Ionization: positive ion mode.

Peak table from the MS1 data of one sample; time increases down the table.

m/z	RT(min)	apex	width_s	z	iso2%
313.146	4.69	5.1e1	4	-	-
565.155	4.71	2.3e1	4	-	-
760.218	4.71	1.7e1	3	-	-
225.041	4.73	1.7e1	2	-	-
735.894	4.74	2.8e1	5	1	-
344.255	4.76	4.2e1	6	-	-
625.178	4.76	3.8e1	5	-	-
623.241	4.78	2.6e1	4	-	-
578.155	4.79	2.5e1	7	-	-
758.020	4.83	6.5e1	3	3	-
207.064	4.83	5.9e1	3	-	-
147.045	4.84	5.6e1	4	-	-
141.960	4.84	3.2e1	11	-	-
806.211	4.85	5.4e1	4	-	-
417.174	4.85	3.2e1	3	-	-
678.086	4.85	3.1e1	4	-	-
857.153	4.85	2.9e1	3	-	-
1656.374	4.85	2.1e1	3	-	-
763.179	4.85	6.3e1	4	1	-
800.208	4.85	5.0e1	5	-	-
839.166	4.85	3.4e1	3	-	-
1571.447	4.86	7.3e1	2	-	-
1564.378	4.86	4.4e1	4	-	-
1626.375	4.86	3.2e1	3	-	-
195.062	4.86	3.2e1	5	-	-
1512.405	4.86	3.1e1	3	-	-
828.157	4.86	2.6e1	4	-	-
211.133	4.86	2.3e1	3	-	-
782.666	4.86	2.1e1	5	-	-
1263.337	4.87	7.0e1	3	1	-
565.156	4.87	2.5e1	5	-	-
1233.331	4.87	2.2e1	2	-	-
414.069	4.87	1.7e1	4	-	-
1595.356	4.88	7.5e1	4	1	31
826.147	4.88	4.3e1	5	1	-
776.721	4.88	3.8e1	4	-	-
648.086	4.88	3.0e1	4	-	-
813.178	4.88	1.9e1	4	-	-
479.103	4.88	1.6e1	4	-	-
649.076	4.89	2.5e1	3	-	-
413.065	4.89	2.5e1	4	-	-
111.982	4.90	1.7e1	5	-	-
510.132	4.91	2.8e1	2	-	-
596.169	4.91	2.2e1	7	-	-
141.963	4.93	2.7e1	3	-	-
596.281	4.94	5.9e1	3	-	-
712.256	4.94	3.1e1	3	-	-
578.161	4.95	3.4e1	5	-	-
389.140	4.95	3.0e1	3	-	-
273.167	4.95	2.1e1	3	-	-
679.210	4.96	2.2e1	2	-	-
567.173	4.96	7.8e1	3	-	-
579.162	4.96	5.1e1	5	-	-
581.160	4.96	3.8e1	3	-	-
355.120	4.97	5.7e1	5	1	-
401.158	4.97	5.6e1	4	-	-
394.209	4.98	1.7e1	4	-	-
336.194	4.99	2.5e1	2	-	-
624.283	5.00	4.2e1	15	1	-
596.172	5.01	3.4e1	6	-	-
438.102	5.02	6.5e1	2	-	-
189.090	5.02	4.2e1	3	-	-
569.317	5.03	8.0e1	4	-	-
594.266	5.03	7.9e1	17	-	-
819.725	5.03	2.1e1	3	-	-
742.199	5.03	1.8e1	4	-	-
371.207	5.04	5.3e1	3	-	-
569.809	5.04	4.1e1	3	-	-
493.140	5.04	3.9e1	4	-	-
638.187	5.04	3.8e1	3	-	-
662.179	5.05	2.9e1	2	-	-
111.982	5.06	1.8e1	6	-	-
331.080	5.07	3.5e1	5	-	-
596.278	5.07	5.3e1	4	-	-
341.138	5.07	2.2e1	3	-	-
111.986	5.07	1.9e1	6	-	-
597.289	5.07	1.9e1	4	-	-
128.952	5.08	4.2e1	30	-	-
186.959	5.08	3.0e1	13	-	-
689.190	5.08	2.0e1	3	-	-
599.140	5.09	3.2e1	4	-	-
531.121	5.09	3.0e1	3	-	-
141.959	5.09	2.8e1	13	-	-
509.129	5.10	8.0e1	3	-	-
127.041	5.11	2.8e1	3	-	-
177.058	5.11	2.1e1	3	-	-
838.405	5.12	3.7e1	3	3	-
448.188	5.12	3.7e1	2	-	-
163.060	5.12	2.4e1	3	-	-
478.115	5.12	2.0e1	3	-	-
351.073	5.12	3.2e1	3	-	-
839.404	5.12	1.7e1	4	-	-
763.183	5.13	3.1e1	3	-	-
596.176	5.14	3.1e1	4	-	-
112.017	5.14	1.7e1	15	-	-
787.209	5.15	7.5e1	4	-	-
393.199	5.15	5.8e1	4	-	-
793.187	5.18	3.3e1	3	-	-
799.168	5.18	4.9e1	3	-	-
477.282	5.20	7.2e1	2	-	-
315.233	5.20	6.9e1	2	-	-
535.280	5.20	3.7e1	3	-	-
583.171	5.20	1.8e1	3	-	-
565.153	5.20	1.8e1	6	-	-
433.251	5.21	2.5e1	3	-	-
112.015	5.21	1.7e1	17	-	-
341.135	5.23	1.9e1	5	-	-
393.188	5.23	2.6e1	2	-	-
801.244	5.24	5.3e1	3	-	-
105.033	5.24	3.2e1	2	-	-
263.973	5.24	3.2e1	3	-	-
401.162	5.25	3.5e1	3	-	-
891.187	5.26	3.5e1	2	-	-
550.244	5.27	2.7e1	9	-	-
401.153	5.29	3.3e1	3	-	-
1351.323	5.29	2.3e1	2	-	-
1530.310	5.29	5.8e1	4	1	-
1477.391	5.29	3.2e1	3	-	-
1242.418	5.29	2.0e1	3	-	-
1969.513	5.29	1.8e1	2	-	-
731.253	5.29	1.7e1	6	-	-
588.078	5.30	8.0e1	4	-	-
525.124	5.30	5.1e1	3	-	-
1017.261	5.30	2.9e1	4	-	-
757.203	5.31	6.5e1	4	-	-
523.247	5.31	3.8e1	4	-	-
758.194	5.31	2.9e1	3	-	-
546.057	5.31	2.2e1	4	-	-
469.042	5.32	3.0e1	5	-	-
689.215	5.32	2.7e1	4	-	-
186.958	5.34	2.5e1	5	-	-
845.212	5.34	7.9e1	2	-	-
351.069	5.34	5.3e1	3	-	-
177.129	5.35	2.5e1	2	-	-
159.120	5.36	2.1e1	2	-	-
837.266	5.40	3.0e1	3	-	-
185.118	5.40	2.0e1	4	-	-
111.017	5.40	3.4e1	7	-	-
868.272	5.41	2.1e1	3	-	-
520.231	5.42	7.3e1	9	-	-
186.961	5.43	2.4e1	4	-	-
771.224	5.45	4.3e1	4	-	-
169.982	5.45	1.9e1	4	-	-
491.119	5.47	5.5e1	2	-	-
392.255	5.48	3.2e1	3	-	-
175.148	5.49	3.5e1	2	-	-
128.952	5.50	4.8e1	23	-	-
441.207	5.50	2.4e1	3	-	-
829.210	5.52	3.5e1	2	-	-
514.148	5.53	5.6e1	4	-	-
771.210	5.53	4.8e1	4	-	-
774.255	5.53	2.4e1	3	-	-
963.271	5.53	2.4e1	4	-	-
711.194	5.54	6.6e1	4	-	-
714.201	5.54	4.5e1	3	-	-
790.132	5.54	4.2e1	4	-	-
177.056	5.54	3.3e1	5	-	-
491.128	5.55	4.8e1	3	-	-
762.222	5.55	2.9e1	4	-	-
285.169	5.55	2.0e1	4	-	-
715.194	5.56	4.9e1	2	-	-
186.958	5.56	2.9e1	9	-	-
835.251	5.57	5.1e1	3	-	-
429.166	5.57	2.9e1	3	-	-
537.298	5.57	1.7e1	4	-	-
635.291	5.58	6.5e1	3	-	-
317.248	5.58	4.9e1	3	-	-
713.236	5.58	2.9e1	4	-	-
433.242	5.59	7.6e1	2	-	-
271.192	5.59	5.1e1	4	-	-
111.019	5.62	5.4e1	28	-	-
497.208	5.62	2.9e1	2	-	-
186.963	5.64	2.4e1	4	-	-
158.961	5.66	7.8e1	6	-	-
621.288	5.66	1.7e1	2	-	-
743.245	5.68	3.3e1	6	-	-
744.259	5.69	1.9e1	5	-	-
659.166	5.70	7.7e1	3	-	-
431.197	5.70	2.9e1	4	-	-
130.968	5.72	5.5e1	52	-	-
741.208	5.72	4.3e1	2	-	-
515.254	5.73	2.2e1	4	-	-
774.268	5.73	4.2e1	3	-	-
111.986	5.73	1.7e1	9	-	-
110.018	5.74	1.6e1	12	-	-
331.086	5.78	4.9e1	4	-	-
461.198	5.78	3.1e1	3	-	-
635.290	5.81	4.6e1	2	1	-
271.193	5.81	4.2e1	3	-	-
112.016	5.81	2.1e1	27	-	-
580.148	5.81	2.0e1	3	-	-
186.957	5.82	2.9e1	8	-	-
141.960	5.83	3.9e1	26	-	-
719.218	5.84	5.2e1	3	-	-
1310.141	5.87	3.3e1	6	-	-
139.040	5.90	6.0e1	3	-	-
329.985	5.90	5.3e1	2	-	-
237.955	5.90	5.1e1	4	-	-
831.232	5.91	3.0e1	4	-	-
130.966	5.92	4.2e1	6	-	-
689.207	5.94	3.6e1	5	-	-
358.145	5.94	2.1e1	3	-	-
797.255	5.95	2.0e1	3	-	-
186.956	5.95	3.5e1	3	-	-
1467.116	5.95	2.5e1	4	-	-
801.219	5.95	2.3e1	4	-	-
1485.572	5.96	1.6e1	5	-	-
112.018	6.00	1.9e1	9	-	-
422.228	6.03	2.3e1	3	-	-
469.107	6.05	4.5e1	4	-	-
112.015	6.06	2.1e1	11	-	-
776.217	6.06	2.1e1	3	-	-
660.194	6.07	3.3e1	4	-	-
479.128	6.09	1.7e1	5	-	-
331.076	6.10	4.0e1	2	-	-
527.157	6.10	3.4e1	3	-	-
761.194	6.10	3.4e1	4	-	-
828.294	6.10	1.8e1	4	-	-
112.961	6.10	1.6e1	3	-	-
141.962	6.11	3.7e1	20	-	-
833.260	6.11	2.0e1	4	-	-
515.109	6.11	1.7e1	2	-	-
671.196	6.11	4.9e1	3	-	-
672.215	6.11	1.9e1	6	-	-
110.018	6.12	1.8e1	15	-	-
829.281	6.13	2.1e1	3	-	-
711.187	6.14	3.1e1	4	-	-
128.952	6.15	4.8e1	26	-	-
186.959	6.16	3.2e1	15	-	-
796.268	6.22	1.8e1	4	-	-
801.217	6.22	4.2e1	5	1	-
643.177	6.23	2.2e1	4	-	-
111.984	6.23	2.1e1	14	-	-
659.190	6.24	3.1e1	3	-	-
110.021	6.27	1.6e1	9	-	-
287.054	6.28	3.2e1	5	-	-
711.195	6.28	2.7e1	6	-	-
287.058	6.29	3.4e1	5	-	-
331.084	6.29	3.4e1	3	-	-
130.968	6.30	5.8e1	32	-	-
161.133	6.32	5.3e1	2	-	-
197.156	6.32	2.8e1	2	-	-
209.158	6.32	2.8e1	2	-	-
422.278	6.32	2.3e1	3	-	-
643.376	6.33	5.4e1	3	-	-
433.133	6.33	1.7e1	3	-	-
463.303	6.33	4.9e1	3	-	-
669.179	6.34	7.8e1	4	-	-
257.225	6.34	7.3e1	3	-	-
128.951	6.34	4.5e1	4	-	-
111.983	6.34	2.2e1	6	-	-
475.134	6.35	2.2e1	4	-	-
115.966	6.37	2.1e1	17	-	-
442.272	6.38	2.6e1	3	-	-
177.054	6.39	5.3e1	4	-	-
141.962	6.39	3.7e1	6	-	-
725.208	6.39	2.9e1	4	-	-
141.958	6.40	3.6e1	5	-	-
745.204	6.40	2.4e1	5	-	-
574.178	6.40	2.3e1	3	-	-
547.288	6.41	6.5e1	4	-	-
832.154	6.41	6.0e1	4	-	-
817.204	6.41	5.8e1	4	1	-
743.214	6.41	5.4e1	3	-	-
760.225	6.41	4.8e1	2	-	-
879.157	6.41	4.4e1	3	-	-
858.280	6.41	3.6e1	2	-	-
548.300	6.41	2.2e1	3	-	-
409.089	6.41	2.1e1	2	-	-
811.286	6.42	4.3e1	3	-	-
965.306	6.42	4.3e1	3	-	-
605.286	6.42	2.5e1	5	-	-
255.211	6.43	3.5e1	4	-	-
195.138	6.44	3.5e1	3	-	-
315.229	6.45	1.7e1	3	-	-
269.141	6.46	3.5e1	5	-	-
419.098	6.47	7.8e1	3	-	-
130.966	6.47	5.4e1	12	-	-
111.984	6.47	2.6e1	12	-	-
186.959	6.49	3.4e1	12	-	-
405.118	6.49	3.1e1	3	-	-
166.086	6.49	3.1e1	3	-	-
112.016	6.50	2.5e1	12	-	-
128.954	6.55	5.9e1	13	-	-
110.016	6.55	1.7e1	7	-	-
186.958	6.56	4.4e1	15	-	-
800.281	6.61	2.3e1	6	-	-
567.309	6.62	3.8e1	4	-	-
301.253	6.62	2.0e1	6	-	-
271.206	6.63	4.9e1	3	-	-
535.293	6.63	3.0e1	3	-	-
764.401	6.63	2.0e1	4	-	-
1461.652	6.64	2.1e1	5	-	-
128.951	6.65	4.5e1	7	-	-
317.252	6.73	2.4e1	3	-	-
838.274	6.74	2.4e1	6	-	-
111.986	6.74	2.1e1	8	-	-
843.241	6.75	2.7e1	3	-	-
130.969	6.77	6.1e1	26	-	-
115.967	6.77	1.7e1	4	-	-
821.237	6.77	2.8e1	3	-	-
877.270	6.83	2.1e1	4	-	-
130.968	6.88	5.5e1	6	-	-
599.180	6.92	5.4e1	3	1	-
112.016	6.93	3.0e1	30	-	-
415.160	6.94	4.5e1	3	-	-
154.993	6.96	2.2e1	4	-	-
186.957	6.98	4.9e1	15	-	-
115.966	6.98	2.4e1	16	-	-
139.988	6.98	1.6e1	11	-	-
616.303	6.99	3.7e1	3	-	-
599.307	7.00	6.9e1	3	-	-
821.235	7.00	2.4e1	3	-	-
498.147	7.02	3.4e1	3	-	-
130.968	7.03	6.7e1	16	-	-
557.175	7.03	4.6e1	4	-	-
154.988	7.07	1.6e1	8	-	-
714.069	7.08	7.6e1	3	-	-
861.224	7.08	1.7e1	4	-	-
111.980	7.10	1.7e1	6	-	-
186.957	7.11	3.4e1	3	-	-
549.137	7.12	6.0e1	4	-	-
559.267	7.15	2.5e1	3	-	-
301.071	7.15	6.6e1	5	-	-
487.337	7.15	6.3e1	4	-	-
387.147	7.15	3.3e1	3	-	-
475.341	7.15	2.0e1	3	-	-
621.439	7.16	7.0e1	2	-	-
585.414	7.16	6.7e1	3	-	-
235.170	7.16	6.5e1	3	-	-
374.294	7.16	6.4e1	4	-	-
213.150	7.16	6.1e1	3	-	-
346.261	7.16	4.9e1	5	-	-
1092.513	7.16	4.8e1	5	-	-
133.101	7.16	3.7e1	3	-	-
239.182	7.16	3.7e1	4	-	-
387.152	7.16	3.2e1	6	-	-
622.432	7.16	2.5e1	3	-	-
775.290	7.16	2.1e1	5	-	-
1039.599	7.16	1.9e1	3	-	-
365.142	7.17	6.9e1	2	1	-
311.222	7.17	6.2e1	4	-	-
177.129	7.17	6.1e1	4	-	-
159.117	7.17	5.8e1	4	-	-
506.358	7.17	5.1e1	3	-	-
692.366	7.17	4.7e1	2	1	-
135.118	7.17	4.2e1	4	-	-
595.294	7.17	2.5e1	3	-	-
121.107	7.17	1.7e1	2	-	-
361.274	7.17	1.7e1	4	-	-
367.189	7.18	6.2e1	2	-	-
360.277	7.18	4.4e1	4	-	-
267.070	7.18	3.8e1	5	-	-
557.162	7.20	7.0e1	4	-	-
603.265	7.21	2.6e1	4	-	-
297.227	7.22	2.8e1	3	-	-
154.985	7.23	1.7e1	4	-	-
661.296	7.25	4.2e1	4	-	-
112.015	7.26	2.8e1	5	-	-
145.932	7.26	1.6e1	9	-	-
1705.091	7.26	1.8e1	3	-	-
141.962	7.28	4.1e1	8	-	-
549.142	7.31	2.4e1	4	-	-
128.953	7.31	6.2e1	27	-	-
141.959	7.34	3.8e1	3	-	-
111.987	7.34	2.4e1	8	-	-
186.961	7.38	3.8e1	28	-	-
154.992	7.38	1.7e1	11	-	-
112.017	7.41	3.2e1	12	-	-
100.506	7.41	1.9e1	8	-	-
401.179	7.42	7.9e1	4	-	-
432.105	7.42	4.1e1	5	-	-
396.225	7.42	3.7e1	3	-	-
127.040	7.42	1.8e1	3	-	-
110.018	7.44	2.0e1	16	-	-
141.963	7.46	4.2e1	7	-	-
269.174	7.46	1.9e1	3	-	-
600.196	7.47	2.5e1	4	-	-
115.964	7.49	2.1e1	4	-	-
323.084	7.52	7.3e1	4	1	-
166.136	7.52	1.8e1	4	-	-
510.197	7.53	6.9e1	2	-	-
211.136	7.53	3.3e1	5	-	-
193.121	7.53	2.1e1	3	-	-
183.140	7.53	2.0e1	4	-	-
238.065	7.53	5.4e1	3	-	-
285.063	7.53	3.5e1	4	-	-
115.967	7.53	1.9e1	3	-	-
139.990	7.54	2.0e1	9	-	-
154.989	7.54	1.8e1	5	-	-
141.960	7.55	2.7e1	6	-	-
885.244	7.59	3.3e1	6	-	-
880.292	7.59	2.1e1	3	-	-
1046.646	7.59	2.0e1	2	-	-
163.113	7.59	1.8e1	4	-	-
727.410	7.59	1.8e1	3	-	-
376.304	7.59	7.1e1	5	-	-
607.455	7.59	7.0e1	3	-	-
1098.553	7.59	6.6e1	3	-	-
267.069	7.59	5.7e1	5	-	-
